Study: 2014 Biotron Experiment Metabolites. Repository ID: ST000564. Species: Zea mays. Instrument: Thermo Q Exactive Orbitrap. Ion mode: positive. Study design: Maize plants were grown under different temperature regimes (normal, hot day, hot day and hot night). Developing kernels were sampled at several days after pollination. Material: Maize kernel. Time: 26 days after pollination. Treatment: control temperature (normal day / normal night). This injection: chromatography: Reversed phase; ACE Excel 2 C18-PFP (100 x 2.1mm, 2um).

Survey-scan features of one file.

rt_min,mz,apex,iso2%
0.04,92.0377,5.0e6,-
0.04,147.0794,2.4e6,-
0.04,135.0793,1.4e8,-
0.04,149.0825,6.8e7,-
0.04,161.0824,6.1e7,-
0.04,120.0561,2.7e7,4
0.04,85.0404,1.3e7,-
0.04,176.1058,7.5e6,-
0.04,79.0299,5.5e6,-
0.04,132.0560,4.4e6,1
0.04,133.0639,3.3e6,-
0.04,95.0566,3.0e6,-
0.04,134.0717,2.6e6,-
0.04,108.0688,2.4e6,-
0.04,91.0298,2.0e6,-
0.07,127.0733,2.0e7,-
0.07,112.0625,1.5e7,-
0.07,126.0781,9.5e6,-
0.07,125.0829,4.0e6,-
0.07,151.0731,4.0e6,-
0.07,98.0721,3.6e6,-
0.07,153.0891,3.4e6,-
0.07,140.0574,3.4e6,-
0.07,124.0626,3.0e6,-
0.07,84.0565,2.7e6,-
0.07,150.0790,1.8e6,-
0.07,123.0668,1.8e6,-
0.07,180.0994,1.6e6,-
0.07,101.0718,8.5e6,-
0.08,131.5339,1.9e7,-
0.08,420.7642,1.7e7,-
0.08,434.2307,8.3e6,-
0.08,130.5337,5.7e6,-
0.08,111.0206,1.0e8,-
0.08,109.5226,6.1e7,-
0.08,112.0184,3.8e7,-
0.08,181.9887,1.4e7,-
0.08,89.0090,8.2e6,-
0.08,90.5075,6.4e6,-
0.08,111.5194,4.1e6,-
0.09,110.0207,9.8e8,-
0.09,182.9854,3.0e8,6
0.09,98.5128,2.5e8,1
0.09,89.5073,1.4e8,-
0.09,110.5217,9.5e7,3
0.09,109.0234,6.9e7,-
0.09,154.9905,5.6e7,2
0.09,141.9588,4.5e7,1
0.09,328.9151,4.2e7,3
0.09,113.9641,1.9e7,-
0.09,287.8887,1.8e7,-
0.09,180.9903,1.7e7,-
0.09,97.5152,1.6e7,-
0.09,99.0143,1.4e7,-
0.09,224.0119,1.3e7,-
0.09,98.0144,1.2e7,-
0.09,186.9811,7.8e6,-
0.09,88.5098,7.7e6,-
0.09,90.0090,7.6e6,-
0.09,200.9958,7.2e6,-
0.09,300.9206,6.7e6,-
0.09,138.9956,6.1e6,-
0.09,77.9994,6.0e6,-
0.09,113.0172,5.7e6,-
0.09,326.9201,5.1e6,-
0.09,99.5129,5.0e6,-
0.09,122.5476,4.5e6,-
0.09,327.9186,4.4e6,-
0.09,99.0129,4.4e6,-
0.09,197.0013,3.8e6,-
0.09,119.0258,3.8e6,-
0.09,152.9951,3.1e6,-
0.09,196.0170,3.0e6,-
0.09,91.5052,2.7e6,-
0.09,305.8995,2.7e6,-
0.09,139.9635,2.6e6,-
0.09,90.0077,2.4e6,-
0.09,99.0112,2.2e6,-
0.09,286.8923,2.1e6,-
0.09,285.8939,2.1e6,-
0.09,117.0283,2.1e6,-
0.09,139.9882,2.0e6,-
0.09,119.5235,1.8e6,-
0.09,359.8185,1.8e6,-
0.09,259.8937,1.7e6,-
0.09,140.9620,1.5e6,-
0.09,102.0345,3.4e7,-
0.09,159.9694,7.8e6,-
0.09,90.5266,7.2e6,-
0.09,167.0130,7.0e6,-
0.09,81.5213,4.5e6,-
0.09,102.5362,1.9e6,-
0.09,234.9567,1.8e6,-
0.10,158.9615,3.5e6,-
0.10,199.9877,2.7e6,-
0.10,171.9932,2.7e6,-
0.16,90.5266,7.2e6,-
0.17,115.0759,1.8e6,-
0.20,99.5318,4.0e6,-
0.22,90.5267,6.4e6,-
0.31,90.5266,5.5e6,-
0.40,90.5266,5.4e6,-
0.45,88.0239,3.1e6,-
0.46,90.5266,4.9e6,-
0.52,159.9694,2.8e6,-
0.53,90.5266,5.0e6,-
0.53,79.0187,3.5e6,-
0.53,140.0684,2.2e6,-
0.56,90.5266,5.0e6,-
0.60,79.0187,3.4e6,-
0.63,139.9824,2.0e6,-
0.63,146.1654,3.8e6,-
0.64,105.0040,2.6e7,-
0.64,110.0093,8.5e6,-
0.64,86.9934,9.8e6,-
0.64,107.0014,5.8e6,-
0.66,169.0462,3.8e6,12
0.66,174.0251,2.3e6,13
0.66,132.0147,2.0e6,15
0.66,128.0199,7.3e7,15
0.66,105.0041,5.0e7,16
0.66,146.0302,1.8e7,14
0.66,110.0093,1.8e7,13
0.66,89.1081,1.5e7,-
0.66,151.0355,1.4e7,14
0.66,86.9935,1.3e7,15
0.66,132.9985,1.3e7,13
0.66,123.0144,1.0e7,15
0.66,129.0205,9.1e6,3
0.66,106.0048,7.0e6,1
0.66,151.0093,6.9e6,14
0.66,156.0145,4.4e6,14
0.66,218.9842,3.6e6,26
0.66,111.0101,2.2e6,3
0.66,147.0309,2.2e6,-
0.66,152.0364,1.8e6,6
0.66,87.9943,1.7e6,-
0.67,72.0818,6.6e6,-
0.67,143.9971,3.6e6,-
0.67,82.5380,2.0e6,-
0.67,124.0153,1.7e6,-
0.67,133.9995,1.7e6,-
0.67,149.9532,1.6e6,-
0.68,125.9867,3.9e6,7
0.68,102.9709,3.0e6,-
0.68,120.9814,1.8e6,-
0.69,120.0847,2.8e6,4
0.69,147.1132,3.5e7,-
0.69,130.0865,5.2e6,-
0.69,156.0425,2.2e6,6
0.71,185.0689,3.6e6,7
0.71,223.0249,4.2e6,14
0.72,190.9124,2.9e6,14
0.73,122.9250,5.8e7,16
0.73,290.8471,2.2e7,28
0.73,206.8865,1.7e7,23
0.73,274.8734,6.2e6,20
0.73,458.7710,2.9e6,41
0.73,542.7331,2.3e6,53
0.73,442.7967,1.8e6,34
0.73,374.8092,1.7e6,34
0.73,358.8344,1.6e6,31
0.74,140.0112,1.8e6,7
0.74,106.0505,4.9e6,-
0.74,212.8523,4.5e6,-
0.74,181.9618,4.1e6,14
0.75,208.9728,2.4e6,14
0.75,194.0328,1.8e6,6
0.75,164.0742,3.1e7,-
0.75,174.8964,8.4e6,-
0.75,213.0748,4.2e6,5
0.75,158.9222,1.7e6,-
0.76,156.0771,1.1e7,1
0.76,171.0169,1.0e7,6
0.76,298.9933,3.7e6,7
0.76,76.0401,2.6e6,-
0.76,155.0429,1.7e6,-
0.76,175.1193,1.0e8,-
0.76,90.0557,7.4e7,-
0.76,106.0505,2.0e7,1
0.76,172.0011,2.7e6,7
0.77,116.0348,6.0e6,-
0.77,88.0401,3.5e6,24
0.78,134.0450,6.3e7,1
0.78,189.1599,7.3e6,-
0.78,222.9884,1.8e6,15
0.79,90.0557,2.0e8,-
0.79,185.0324,6.8e7,7
0.79,91.0589,6.9e6,-
0.79,207.0141,1.9e6,9
0.79,147.0767,4.2e8,1
0.79,130.0502,1.2e8,1
0.79,169.0584,1.4e7,-
0.79,184.0735,1.3e7,-
0.79,321.1287,3.9e6,-
0.79,170.0926,3.7e6,-
0.79,222.0290,3.5e6,-
0.79,148.0734,2.9e6,-
0.79,101.0716,2.6e6,-
0.79,106.0868,2.4e6,-
0.79,167.0218,2.3e6,8
0.80,221.0423,5.0e7,7
0.80,120.0659,3.4e7,1
0.80,272.1339,5.4e6,-
0.80,183.0867,3.2e7,1
0.80,205.0686,2.4e7,1
0.80,165.0759,5.7e6,-
0.80,129.0551,5.3e6,-
0.80,200.1131,2.0e6,-
0.81,198.0973,1.0e7,1
0.81,84.0452,3.3e6,-
0.81,219.0269,2.3e7,7
0.81,180.0869,1.0e7,-
0.82,102.0556,1.2e7,-
0.82,203.0528,1.0e7,-
0.82,186.0164,5.3e6,6
0.82,84.0453,3.7e6,-
0.82,170.0427,3.0e6,-
0.82,164.0920,1.8e6,-
0.83,351.0693,1.1e7,5
0.83,258.1100,9.9e6,1
0.83,296.0657,3.8e6,7
0.83,460.1672,5.9e6,4
0.83,335.0945,4.7e6,3
0.83,214.0591,3.1e6,6
0.84,176.1033,1.4e7,-
0.84,330.1389,5.1e6,3
0.84,159.0766,3.4e6,-
0.84,146.0816,5.2e6,-
0.85,104.0714,1.3e8,-
0.85,189.1347,5.3e7,-
0.85,135.0479,3.9e6,-
0.86,87.0448,1.2e7,-
0.86,105.0743,5.6e6,-
0.86,221.1858,1.8e7,-
0.86,139.5312,1.6e6,-
0.86,243.1831,1.6e6,-
0.87,118.0866,1.0e7,-
0.88,104.1074,2.8e8,-
0.88,381.0797,8.4e6,6
0.88,476.1620,3.8e6,-
0.89,85.0292,2.4e7,-
0.89,432.1716,1.6e7,3
0.89,490.1778,9.0e6,3
0.89,446.1873,5.3e6,4
0.89,109.0289,4.3e6,-
0.89,399.1440,2.3e6,-
0.89,168.0657,2.0e6,-
0.89,116.0710,1.3e8,-
0.89,127.0393,6.0e7,-
0.89,360.1498,4.8e7,2
0.89,145.0500,3.1e7,-
0.89,138.0551,2.8e7,-
0.89,325.1132,2.8e7,2
0.89,97.0291,1.5e7,-
0.89,204.0870,8.7e6,-
0.89,342.1394,8.0e6,-
0.89,134.0815,6.5e6,-
0.89,289.0917,6.3e6,2
0.89,205.1182,5.4e6,-
0.89,222.0973,5.1e6,-
0.89,129.0662,4.2e6,5
0.89,504.1929,4.1e6,3
0.89,522.2028,3.9e6,7
0.89,135.0960,3.6e6,-
0.89,527.1587,3.6e6,5
0.89,458.1864,3.5e6,-
0.89,161.0924,2.9e6,-
0.89,99.0447,2.9e6,-
0.89,343.1238,2.7e6,-
0.89,259.0812,2.3e6,-
0.89,271.0810,2.1e6,-
0.89,115.0395,1.7e6,-
0.90,162.0762,2.8e7,1
0.90,388.1807,3.5e6,4
0.90,203.1506,2.7e6,-
0.90,261.0373,2.7e6,-
0.90,144.0658,2.5e6,-
0.90,365.1051,4.5e7,3
0.92,98.9849,2.5e6,-
0.92,205.0686,1.6e6,-
0.93,203.0528,1.6e6,-
0.98,533.1561,4.0e6,-
1.00,533.6580,1.6e6,-
1.00,362.0976,6.3e6,-
1.03,211.5526,4.8e6,-
1.04,200.0445,6.3e6,-
1.04,160.0374,2.2e6,-
1.09,138.0553,8.8e6,-
1.09,258.0499,4.9e6,-
1.10,203.1506,2.9e6,-
1.12,104.1076,1.7e7,-
1.13,125.5158,1.9e6,-
1.13,157.0112,6.5e6,-
1.14,154.0026,3.2e6,-
1.15,116.5108,2.4e6,-
1.19,118.0869,3.3e7,-
1.20,72.0817,1.7e6,-
1.23,177.0395,4.9e6,-
1.25,137.5158,1.8e6,-
1.37,104.1076,5.3e6,-
1.42,497.1479,2.5e6,4
1.46,104.1075,4.6e6,-
1.49,102.9709,3.1e6,-
1.51,150.0585,3.8e7,5
1.51,133.0321,4.4e6,4
1.51,90.5266,3.8e6,-
1.51,104.0534,1.8e6,-
1.64,152.0570,2.7e6,-
1.69,308.0914,1.1e7,4
1.77,102.9709,3.5e6,-
1.79,104.1076,2.8e6,-
1.80,102.9709,3.7e6,-
1.82,348.0703,5.0e6,-
1.89,102.9709,3.7e6,-
1.95,130.0501,2.5e6,-
1.97,102.9708,3.7e6,-
2.03,215.0165,2.6e6,-
2.03,145.5129,1.7e6,3
2.10,102.9709,3.8e6,-
2.13,102.9709,3.9e6,-
2.16,90.5266,3.5e6,-
2.19,102.9708,4.1e6,-
2.24,90.5265,3.7e6,-
2.24,79.0187,3.3e6,-
2.28,102.9709,4.2e6,-
2.32,132.1023,1.7e7,-
2.33,90.5266,3.6e6,-
2.38,101.0239,4.7e6,-
2.41,101.0239,5.9e6,1
2.42,117.5184,1.9e6,-
2.52,102.9708,3.9e6,-
2.55,102.9708,4.0e6,-
2.58,142.1649,1.6e6,-
2.62,132.1023,1.6e7,-
2.64,102.9709,4.3e6,-
2.70,90.5266,3.8e6,-
2.79,102.9708,4.4e6,-
2.86,102.9709,4.4e6,-
2.91,102.9708,4.3e6,-
2.96,102.9708,4.4e6,-
3.05,102.9708,4.6e6,-
3.08,102.9708,4.6e6,-
3.13,90.5266,3.3e6,-
3.15,102.9708,4.6e6,-
3.29,102.9708,4.7e6,-
3.39,102.9709,4.6e6,-
3.47,102.9708,4.7e6,-
3.55,159.9695,3.0e6,-
3.56,102.9709,4.8e6,-
3.56,165.0549,1.8e6,-
3.56,182.0816,1.7e7,-
3.60,102.9709,4.8e6,-
3.69,102.9708,4.8e6,-
3.74,102.9709,4.8e6,-
3.81,102.9708,4.8e6,-
3.85,102.9709,4.9e6,-
3.92,102.9709,4.9e6,-
3.97,102.9709,4.8e6,-
3.99,102.9708,5.0e6,-
4.04,102.9709,5.1e6,-
4.10,102.9709,5.0e6,-
4.14,102.9709,5.0e6,-
4.18,118.9432,1.7e6,-
4.26,102.9708,5.0e6,-
4.35,102.9709,5.2e6,-
4.37,90.5266,3.1e6,-
4.55,102.9708,5.1e6,-
4.57,102.9709,5.1e6,-
4.61,90.5265,3.0e6,-
4.68,136.9535,2.7e6,-
4.72,90.5266,3.0e6,-
4.88,143.9970,3.3e6,-
4.89,102.9709,5.3e6,-
5.00,102.9708,5.3e6,-
5.02,102.9709,5.1e6,-
5.10,102.9708,5.4e6,-
5.11,90.5266,3.2e6,-
5.14,102.9708,5.3e6,-
5.17,120.9814,4.1e6,-
5.20,102.9709,5.4e6,-
5.20,84.9604,1.9e6,-
5.26,102.9709,5.3e6,-
5.27,148.9763,3.0e6,-
5.31,102.9708,5.4e6,-
5.32,116.9667,3.1e6,-
5.37,102.9709,5.5e6,-
5.58,90.5266,3.1e6,-
5.59,102.9708,4.5e6,-
5.63,90.5265,3.8e6,-
5.63,102.9709,4.2e6,-
5.64,79.0187,3.2e6,-
5.70,90.5265,5.4e6,-
5.70,125.9866,3.6e6,-
5.77,90.5265,7.6e6,-
5.79,99.5318,5.7e6,-
5.79,88.0239,3.5e6,-
5.82,90.5265,9.4e6,-
5.82,79.0187,4.3e6,-
5.83,99.5317,3.8e6,-
